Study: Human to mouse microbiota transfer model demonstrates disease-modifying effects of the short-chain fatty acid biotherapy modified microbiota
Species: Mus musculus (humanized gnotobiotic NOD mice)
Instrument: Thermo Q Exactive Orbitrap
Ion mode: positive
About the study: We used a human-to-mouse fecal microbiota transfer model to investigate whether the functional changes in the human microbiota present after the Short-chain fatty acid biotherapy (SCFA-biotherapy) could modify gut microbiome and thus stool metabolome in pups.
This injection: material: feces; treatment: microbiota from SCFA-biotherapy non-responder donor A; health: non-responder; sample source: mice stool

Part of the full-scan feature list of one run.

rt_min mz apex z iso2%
10.80 214.1190 1.8e6 - -
10.80 329.1343 1.8e6 - -
10.81 252.0246 4.1e6 - -
10.81 368.1335 3.0e6 - -
10.81 234.0875 1.9e6 - -
10.81 165.0761 1.6e6 - -
10.81 415.1155 1.4e6 - -
10.81 255.0863 1.3e6 - -
10.81 188.1286 1.2e6 - -
10.81 333.1158 1.2e6 - -
10.83 222.1341 3.9e6 - -
10.83 271.0814 3.9e6 - -
10.83 227.1281 3.4e6 - -
10.83 498.1240 2.0e6 - -
10.83 508.1431 1.5e6 - -
10.83 221.1124 1.3e6 - -
10.83 200.1030 1.2e6 - -
10.84 324.1100 2.1e6 - -
10.84 244.1548 2.1e6 - -
10.84 382.1623 1.8e6 - -
10.84 246.0167 1.5e6 - -
10.84 148.0394 1.5e6 - -
10.84 351.1547 1.3e6 - -
10.84 738.8954 1.2e6 - -
10.84 385.1608 1.1e6 - -
10.84 205.1190 1.1e6 - -
10.84 431.2135 1.1e6 - -
10.86 202.1191 3.7e6 - -
10.86 198.0876 2.3e6 - -
10.86 266.0886 2.3e6 - -
10.86 453.2352 2.1e6 - -
10.86 454.1928 1.7e6 - -
10.86 192.1237 1.5e6 - -
10.86 346.1119 1.1e6 - -
10.87 342.1557 4.0e6 - -
10.87 184.1085 3.4e6 - -
10.87 282.1332 2.8e6 - -
10.90 288.1435 4.5e6 - -
10.90 334.1763 2.8e6 1 -
10.90 302.1549 1.9e6 - -
10.90 308.1240 1.9e6 - -
10.90 298.0906 1.6e6 - -
10.90 225.0982 1.6e6 - -
10.90 201.0875 1.5e6 - -
10.90 184.0721 1.4e6 - -
10.90 292.0726 9.8e5 - -
10.92 295.1426 4.0e6 - -
10.92 275.1437 3.8e6 - -
10.92 175.0794 3.2e6 - -
10.92 138.0494 2.6e6 - -
10.92 265.1186 2.5e6 - -
10.92 208.1181 1.8e6 - -
10.92 400.1795 1.4e6 - -
10.92 356.1334 1.3e6 - -
10.92 336.1922 1.1e6 - -
10.93 214.1079 3.4e6 - -
10.93 257.1246 1.8e6 - -
10.93 349.1517 1.6e6 - -
10.93 142.0502 1.2e6 - -
10.95 367.1498 2.3e6 - -
10.95 290.0868 1.5e6 - -
10.95 323.6808 1.2e6 - -
10.96 305.1498 2.5e6 - -
10.96 295.1655 2.2e6 - -
10.96 406.1715 1.6e6 - -
10.96 322.1495 1.1e6 - -
10.96 383.1448 1.0e6 - -
10.98 179.1071 1.2e6 - -
10.98 368.1716 1.2e6 - -
10.98 410.2013 1.0e6 - -
10.99 236.1033 2.5e6 - -
10.99 255.0971 2.4e6 - -
10.99 299.1602 1.9e6 - -
10.99 237.1350 1.4e6 - -
10.99 231.1065 1.1e6 - -
10.99 282.1194 1.0e6 - -
11.01 375.1919 4.0e6 1 -
11.01 243.1231 3.2e6 - -
11.01 213.0871 3.1e6 - -
11.01 289.1127 3.0e6 - -
11.01 148.0607 2.3e6 - -
11.01 225.1123 2.0e6 - -
11.01 248.1496 1.5e6 - -
11.01 114.0551 1.3e6 - -
11.01 225.1229 1.3e6 - -
11.01 384.1875 1.2e6 - -
11.03 86.0965 3.1e6 - -
11.03 265.1051 2.8e6 - -
11.03 178.0714 2.0e6 - -
11.03 242.1390 1.4e6 - -
11.03 286.1414 1.3e6 - -
11.03 200.1287 1.1e6 - -
11.03 312.1444 1.1e6 - -
11.04 297.1810 3.5e6 - -
11.04 272.1249 2.5e6 - -
11.04 421.1583 2.3e6 1 -
11.04 359.1445 2.2e6 - -
11.04 311.1597 1.7e6 - -
11.04 277.1549 1.4e6 - -
11.04 227.1139 1.3e6 - -
